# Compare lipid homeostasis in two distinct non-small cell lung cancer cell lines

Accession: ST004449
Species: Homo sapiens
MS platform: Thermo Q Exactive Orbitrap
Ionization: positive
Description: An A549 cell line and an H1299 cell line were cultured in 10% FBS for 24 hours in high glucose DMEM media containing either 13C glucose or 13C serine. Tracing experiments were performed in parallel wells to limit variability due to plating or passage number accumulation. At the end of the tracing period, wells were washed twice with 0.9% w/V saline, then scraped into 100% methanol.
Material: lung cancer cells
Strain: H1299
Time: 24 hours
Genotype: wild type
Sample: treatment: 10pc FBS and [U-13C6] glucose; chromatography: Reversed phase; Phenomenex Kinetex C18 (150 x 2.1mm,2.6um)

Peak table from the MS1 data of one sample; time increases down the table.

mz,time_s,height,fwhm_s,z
1108.070,771,6.0e5,3,1
721.548,771,5.5e5,9,-
849.635,771,4.7e5,5,-
519.496,771,4.3e5,3,-
1092.887,771,4.0e5,13,-
728.575,771,3.6e5,8,-
846.625,771,3.6e5,5,-
542.541,772,2.9e6,5,-
696.496,772,1.6e6,4,1
864.266,772,8.3e5,4,1
528.526,772,6.7e5,4,-
581.503,772,3.9e5,3,-
546.536,772,3.5e5,4,-
801.632,772,3.3e5,3,-
818.569,772,3.3e6,5,1
821.579,772,3.0e6,4,1
817.605,772,2.4e6,4,-
818.608,772,2.3e6,4,-
795.613,772,2.1e6,4,-
794.609,772,2.1e6,4,-
837.595,772,1.8e6,5,1
816.602,772,1.8e6,4,-
797.619,772,1.7e6,5,1
823.625,772,1.7e6,5,1
883.592,772,8.6e5,5,1
692.522,772,6.4e5,3,-
530.532,772,6.3e5,4,-
532.540,772,4.7e5,4,-
517.446,772,4.7e5,8,-
672.622,772,4.5e5,7,-
601.486,772,4.2e5,7,-
847.628,772,4.2e5,4,1
851.789,772,4.0e5,6,-
1583.120,772,4.0e5,5,1
730.685,772,3.7e5,6,-
564.522,772,3.6e5,3,-
819.612,773,3.1e6,4,1
807.614,773,3.0e6,7,1
815.599,773,1.8e6,5,-
814.595,773,1.6e6,4,-
518.493,773,1.4e6,4,-
791.599,773,1.3e6,2,-
660.582,773,1.3e6,5,1
668.608,773,8.3e5,4,1
932.621,773,6.3e5,5,1
666.602,773,5.3e5,5,-
845.621,773,4.5e5,5,-
535.366,773,3.5e5,10,-
655.565,773,2.4e6,5,1
658.575,773,1.8e6,6,1
657.572,773,9.9e5,5,-
814.639,773,8.5e5,5,1
665.599,773,6.0e5,3,-
663.592,773,4.1e5,4,-
623.385,774,1.1e6,4,1
811.628,774,1.0e6,6,1
810.623,774,8.4e5,8,-
915.595,774,7.2e5,5,1
936.634,774,7.2e5,3,1
918.609,774,6.6e5,7,1
1581.114,774,6.3e5,5,1
935.631,774,6.0e5,5,-
686.555,774,5.7e5,10,1
896.611,774,3.8e5,3,-
773.598,774,9.3e5,7,1
817.649,774,5.2e5,6,-
758.547,775,1.0e6,7,-
779.618,775,8.1e5,7,-
1513.265,775,3.6e5,3,-
764.568,776,2.5e6,7,-
1473.129,776,2.1e6,5,1
769.584,776,1.9e6,7,1
763.564,776,1.6e6,7,-
809.620,776,1.3e6,7,-
1508.247,776,1.1e6,3,1
777.611,776,9.2e5,7,-
778.616,776,7.6e5,6,-
781.624,776,6.6e5,6,1
1580.111,776,6.5e5,7,-
667.605,776,5.8e5,5,-
777.564,776,5.2e5,9,-
762.561,776,2.0e6,8,-
1467.111,776,1.4e6,7,1
1465.103,776,1.1e6,7,1
1523.107,776,3.4e5,3,-
1535.148,776,3.3e5,6,1
765.571,777,2.2e6,8,-
776.609,777,1.0e6,6,-
861.602,777,5.1e5,9,-
815.486,777,4.5e5,8,-
776.560,777,4.2e5,8,-
710.607,777,3.9e5,4,-
767.577,777,2.1e6,8,-
766.574,777,1.9e6,9,-
768.580,777,1.7e6,8,-
729.671,777,6.2e5,5,-
711.577,777,3.3e5,6,-
1337.865,777,3.2e5,3,-
767.530,778,2.2e6,8,1
699.537,778,1.3e6,6,-
657.234,778,1.1e6,6,-
696.525,778,1.0e6,5,-
780.621,778,4.9e5,6,-
723.650,778,1.1e6,5,1
760.553,778,8.0e5,6,-
1175.814,778,6.4e5,7,1
671.281,778,4.5e5,5,1
713.583,778,3.7e5,6,-
786.504,778,3.4e5,4,-
774.554,778,3.4e5,5,-
757.543,779,2.2e6,8,-
755.539,779,2.2e6,8,-
715.624,779,2.0e6,5,1
693.516,779,1.7e6,6,-
702.545,779,1.7e6,6,-
700.540,779,1.6e6,6,-
703.549,779,1.6e6,6,-
698.532,779,1.5e6,6,-
713.619,779,1.4e6,6,1
694.520,779,1.3e6,6,-
844.587,779,1.1e6,6,-
711.612,779,9.9e5,5,-
761.557,779,9.0e5,6,-
697.529,779,8.8e5,6,-
715.591,779,6.4e5,3,-
846.594,779,6.3e5,11,1
707.566,779,5.4e5,13,1
759.550,779,4.9e5,6,-
896.611,779,4.8e5,3,-
911.631,779,3.9e5,5,-
712.579,779,3.8e5,4,-
674.291,779,3.7e5,8,-
913.639,779,3.2e5,3,-
636.582,779,1.6e6,10,1
701.543,779,1.6e6,5,-
725.657,779,1.2e6,6,1
719.638,779,1.2e6,5,1
712.615,779,9.1e5,4,-
638.589,779,6.5e5,10,-
669.437,779,6.1e5,5,2
639.592,779,4.5e5,9,-
646.575,779,4.4e5,7,1
1464.100,780,1.1e6,6,-
658.525,780,1.1e6,6,1
702.587,780,7.9e5,5,-
644.609,780,7.1e5,5,-
643.606,780,7.0e5,5,-
721.453,780,6.4e5,4,-
643.566,780,5.9e5,5,1
814.538,780,5.6e5,7,-
814.983,780,5.1e5,9,-
642.602,780,5.0e5,4,-
709.604,780,4.9e5,6,-
849.604,780,4.6e5,8,-
891.595,780,4.3e5,5,1
680.311,780,3.3e5,4,-
634.575,780,1.8e6,7,1
631.566,780,1.8e6,6,1
752.521,780,1.7e6,5,1
859.594,780,1.6e6,8,1
704.556,780,1.1e6,10,-
819.584,780,1.0e6,10,-
727.576,780,8.6e5,6,-
845.591,780,7.5e5,9,-
852.614,780,7.0e5,7,1
648.622,780,6.5e5,5,-
645.612,780,5.8e5,6,-
894.605,780,5.8e5,7,1
756.538,780,5.5e5,7,-
647.619,780,5.4e5,10,-
805.577,780,5.0e5,10,-
712.489,780,4.8e5,3,-
649.627,780,4.4e5,6,-
830.621,780,4.4e5,10,-
640.596,780,4.3e5,5,-
746.512,780,4.1e5,4,-
944.629,780,3.8e5,6,-
646.615,781,7.2e5,6,-
851.611,781,6.5e5,5,-
850.608,781,5.7e5,7,-
663.567,781,4.8e5,6,1
695.521,781,4.5e5,6,-
720.951,781,4.5e5,6,-
862.556,781,3.9e5,7,-
641.599,781,3.6e5,8,-
725.617,781,3.4e5,4,3
728.523,781,4.5e5,5,-
748.506,781,4.2e5,4,2
741.985,781,3.6e5,5,-
711.601,781,3.5e5,9,-
816.574,782,2.7e6,17,-
733.958,782,1.9e6,6,2
818.581,782,1.8e6,10,-
1466.910,782,7.6e5,5,1
727.624,782,4.3e5,4,-
682.582,782,3.5e5,6,-
739.978,782,3.5e5,4,-
724.952,782,6.8e5,4,2
1504.163,782,6.4e5,6,1
1515.200,782,6.3e5,5,1
